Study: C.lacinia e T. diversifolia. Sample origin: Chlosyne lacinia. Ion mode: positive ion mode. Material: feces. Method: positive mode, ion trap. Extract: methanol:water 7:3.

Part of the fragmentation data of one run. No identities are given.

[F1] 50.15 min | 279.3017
    149.128 556
    177.117 26
    201.163 166
    205.148 307
    219.134 1000
    255.086 29

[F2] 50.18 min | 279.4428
    149.134 1000
    150.086 31
    173.069 21
    189.179 25
    201.106 203
    205.129 465
    215.211 83
    219.125 752
    222.934 32
    238.054 116
    243.219 79

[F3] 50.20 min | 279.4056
    149.111 802
    201.078 80
    205.089 387
    219.119 1000
    223.242 21
    237.899 41
    272.259 21

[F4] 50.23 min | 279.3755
    137.179 34
    149.128 818
    191.097 53
    201.128 94
    205.142 464
    219.144 1000
    223.086 25

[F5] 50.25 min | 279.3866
    149.096 1000
    191.182 54
    201.114 157
    204.787 92
    205.128 379
    219.081 876
    219.267 162
    223.179 29
    255.117 36
    261.123 78
    262.152 30

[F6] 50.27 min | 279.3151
    149.126 1000
    168.118 27
    173.148 26
    201.074 224
    204.212 82
    205.135 562
    219.111 724
    237.961 39
    260.304 30

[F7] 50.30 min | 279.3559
    149.124 1000
    173.180 41
    181.179 28
    201.135 174
    205.093 166
    217.007 23
    219.095 686
    219.280 85
    222.273 24
    238.992 29
    250.210 40
    256.025 22
    270.055 29

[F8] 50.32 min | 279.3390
    149.116 917
    201.061 150
    205.123 259
    219.135 1000
    221.117 20
    223.245 64
    250.925 28

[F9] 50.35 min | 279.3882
    149.111 624
    154.117 26
    173.117 27
    197.179 61
    199.055 33
    201.099 78
    205.146 392
    219.118 1000
    223.187 55
    237.965 62

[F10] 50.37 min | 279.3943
    149.132 975
    167.086 67
    180.992 28
    201.176 118
    204.210 40
    204.806 65
    205.128 400
    219.137 1000
    223.147 20
    243.242 20
    251.047 41
    261.054 33

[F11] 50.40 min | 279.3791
    98.086 68
    149.111 1000
    189.149 36
    201.122 156
    205.151 518
    219.138 893
    223.086 55
    233.273 59
    238.054 26
    243.118 21
    260.242 37
    261.200 84

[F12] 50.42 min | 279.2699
    149.157 749
    199.055 25
    201.080 67
    204.850 30
    205.190 203
    219.130 1000
    223.059 70
    257.867 34
    273.773 57

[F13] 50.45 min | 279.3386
    149.118 591
    201.135 128
    205.134 283
    219.145 1000
    223.224 29
    261.242 21

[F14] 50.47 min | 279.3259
    149.128 672
    191.086 24
    198.961 27
    201.140 263
    205.134 414
    208.992 23
    219.097 1000
    223.242 35
    238.992 36
    242.086 35
    261.304 26

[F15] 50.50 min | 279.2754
    149.112 946
    173.211 69
    175.117 21
    191.085 21
    201.100 177
    204.180 58
    205.130 266
    219.141 1000
    223.055 64
    237.961 44

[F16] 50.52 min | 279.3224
    149.149 1000
    167.077 40
    201.096 289
    205.130 515
    215.211 23
    219.131 900
    223.153 49
    243.253 25
    255.958 70
    260.982 63
    262.241 36

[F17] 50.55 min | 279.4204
    149.123 778
    171.210 46
    201.140 286
    205.112 417
    219.126 1000
    220.094 26
    223.160 33
    243.263 44
    256.023 44
    261.203 64

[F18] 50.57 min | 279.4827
    149.142 916
    150.148 28
    191.088 40
    201.096 241
    205.181 497
    215.192 36
    219.113 1000
    223.196 35
    233.148 22
    237.179 21
    243.117 20
    274.711 23

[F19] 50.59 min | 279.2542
    149.118 1000
    201.173 161
    204.800 68
    205.095 542
    219.113 583
    261.180 62

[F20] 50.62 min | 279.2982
    149.116 1000
    154.148 28
    201.128 246
    205.085 491
    219.128 984
    223.148 35
    251.023 55

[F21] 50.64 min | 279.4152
    149.127 1000
    167.180 47
    191.119 41
    195.242 22
    201.147 111
    204.805 58
    205.146 385
    219.139 905
    223.163 37
    255.898 27

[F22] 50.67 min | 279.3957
    149.130 1000
    191.148 56
    201.121 156
    205.164 484
    219.136 636
    223.199 34
    243.211 25
    251.180 27

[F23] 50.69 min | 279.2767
    149.115 861
    167.180 24
    191.137 46
    201.104 125
    205.128 317
    205.236 53
    219.131 1000
    223.173 49
    255.969 26

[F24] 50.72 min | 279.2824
    149.132 1000
    201.141 224
    205.144 412
    219.122 932
    223.162 46
    243.226 51
    256.008 24
    274.086 27

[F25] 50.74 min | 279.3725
    149.110 1000
    179.190 59
    201.097 180
    205.207 280
    219.121 821
    223.175 26
    255.914 28

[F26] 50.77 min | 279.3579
    149.138 761
    191.025 24
    201.112 118
    205.166 321
    207.210 21
    219.105 1000
    255.992 64
    260.211 37

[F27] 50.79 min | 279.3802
    133.148 23
    149.125 719
    191.106 41
    201.121 75
    205.160 362
    219.170 1000
    223.219 22
    238.992 33
    242.148 35
    257.273 37
    269.742 76

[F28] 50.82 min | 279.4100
    149.122 1000
    189.211 34
    191.238 25
    201.128 136
    204.862 61
    205.167 390
    219.104 795
    221.148 25
    237.086 21
    261.175 31

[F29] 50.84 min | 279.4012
    149.134 1000
    173.117 37
    201.101 152
    205.145 497
    219.137 808
    225.086 29

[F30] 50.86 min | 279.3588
    149.104 1000
    189.086 21
    191.050 84
    201.127 62
    205.112 465
    219.156 754
    223.250 83
    261.263 37

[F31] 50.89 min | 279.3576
    149.093 827
    201.161 134
    205.141 400
    215.211 22
    219.123 1000
    223.135 33
    233.086 27
    257.023 32

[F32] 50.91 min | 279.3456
    149.113 1000
    191.213 21
    205.175 258
    219.134 372
    223.211 54
    235.211 22
    251.115 32
    277.027 25

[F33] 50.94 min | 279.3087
    149.129 1000
    167.120 28
    191.026 35
    201.113 103
    203.962 34
    205.115 611
    219.204 626

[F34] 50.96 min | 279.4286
    149.130 1000
    191.156 40
    201.142 230
    205.147 530
    219.125 868
    256.930 31

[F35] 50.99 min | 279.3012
    149.137 1000
    191.083 39
    201.153 92
    205.101 462
    205.261 41
    215.179 29
    219.132 411
    237.211 24

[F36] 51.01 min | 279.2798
    149.126 960
    187.242 30
    191.204 99
    199.054 31
    201.184 170
    205.100 633
    219.122 1000
    223.096 79
    264.742 35

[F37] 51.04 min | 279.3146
    149.119 1000
    180.054 21
    191.152 62
    199.085 34
    201.115 105
    205.153 457
    219.114 698
    223.091 44
    233.273 38
    237.919 35
    243.230 23

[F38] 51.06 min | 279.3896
    149.132 1000
    173.118 30
    201.111 121
    204.230 29
    205.105 459
    205.263 39
    219.131 893
    261.305 24

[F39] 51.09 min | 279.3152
    149.101 1000
    201.162 51
    205.137 342
    219.125 585
    232.085 26
    254.961 25
    261.238 27

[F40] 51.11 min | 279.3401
    149.117 976
    171.054 28
    191.106 41
    201.116 207
    205.112 533
    219.119 1000
    223.254 30
    259.180 23

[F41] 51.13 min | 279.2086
    149.138 1000
    191.148 32
    201.096 244
    205.135 434
    219.116 639
    223.045 36

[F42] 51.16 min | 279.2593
    149.153 1000
    201.029 79
    205.145 348
    219.140 842
    220.992 36
    223.238 35
    238.036 35
    255.886 22
    261.242 36

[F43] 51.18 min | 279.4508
    149.132 1000
    199.117 27
    201.245 31
    205.118 375
    205.237 53
    219.120 582
    223.112 26
    243.148 29
    261.132 69

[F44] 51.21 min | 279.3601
    149.123 1000
    167.140 32
    201.157 131
    204.838 86
    205.135 473
    219.107 530
    223.086 54
    229.179 43

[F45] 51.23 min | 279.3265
    149.114 1000
    167.160 42
    201.082 112
    205.173 342
    219.138 744
    223.233 65
    243.060 35

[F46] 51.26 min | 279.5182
    149.107 1000
    201.094 101
    205.138 376
    219.090 532
    243.148 24
    256.015 21

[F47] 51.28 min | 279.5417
    149.131 1000
    150.123 32
    201.167 95
    205.129 584
    219.132 828
    250.992 50
    255.982 28

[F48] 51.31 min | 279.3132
    149.118 1000
    171.149 23
    201.126 156
    205.146 492
    219.115 440
    223.164 34
    236.898 21
    251.239 36

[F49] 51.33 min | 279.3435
    149.123 1000
    201.074 59
    205.179 524
    219.114 487
    223.120 61
    261.167 102

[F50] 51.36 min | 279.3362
    149.111 1000
    201.169 96
    205.132 341
    219.094 534
    219.252 59
    220.179 43
    223.097 35
    233.117 53
    255.964 24
    260.179 36

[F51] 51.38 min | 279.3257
    149.113 966
    191.198 27
    201.066 111
    205.130 383
    219.117 1000
    223.185 41
    243.211 29

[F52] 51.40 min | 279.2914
    149.097 1000
    201.142 210
    202.054 25
    204.821 50
    205.153 446
    219.104 637
    223.138 45
    255.992 32

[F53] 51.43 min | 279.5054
    149.122 814
    201.127 125
    202.117 22
    205.103 449
    206.198 25
    219.162 1000
    220.961 23

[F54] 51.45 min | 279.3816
    149.111 1000
    191.164 40
    201.119 72
    205.160 661
    219.120 718
    233.133 24

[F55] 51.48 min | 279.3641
    149.110 1000
    167.177 26
    201.100 76
    205.122 400
    219.140 229
    223.180 60
    261.299 73

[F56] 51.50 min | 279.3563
    149.115 1000
    166.877 25
    167.134 90
    195.210 26
    201.089 112
    205.149 385
    209.148 31
    219.114 742
    222.985 29
    243.042 63
    251.023 27
    255.909 42

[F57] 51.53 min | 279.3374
    149.109 1000
    167.066 23
    201.117 71
    205.121 565
    219.121 516
    222.148 33
    223.156 22
    264.210 21

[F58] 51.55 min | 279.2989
    149.122 1000
    187.054 26
    201.111 171
    205.104 572
    219.090 756
    233.086 47
    255.863 26
    261.148 33

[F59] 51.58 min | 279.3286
    149.107 1000
    197.179 63
    201.139 110
    205.181 693
    211.117 41
    218.148 61
    219.093 833
    221.273 22
    223.133 37
    256.886 48

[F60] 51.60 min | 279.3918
    149.103 1000
    161.211 22
    190.030 20
    199.055 31
    201.072 51
    205.126 505
    219.121 870
    219.967 26
    221.242 30
    223.051 43
    261.273 29

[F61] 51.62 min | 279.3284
    149.108 1000
    201.136 227
    205.108 502
    219.134 772

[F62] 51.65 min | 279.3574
    149.121 1000
    187.201 70
    201.109 55
    205.125 459
    219.140 658
    223.087 76
    255.867 32

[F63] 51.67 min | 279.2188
    149.136 1000
    191.148 46
    201.125 132
    205.170 414
    219.149 442
    223.095 38
    261.325 36
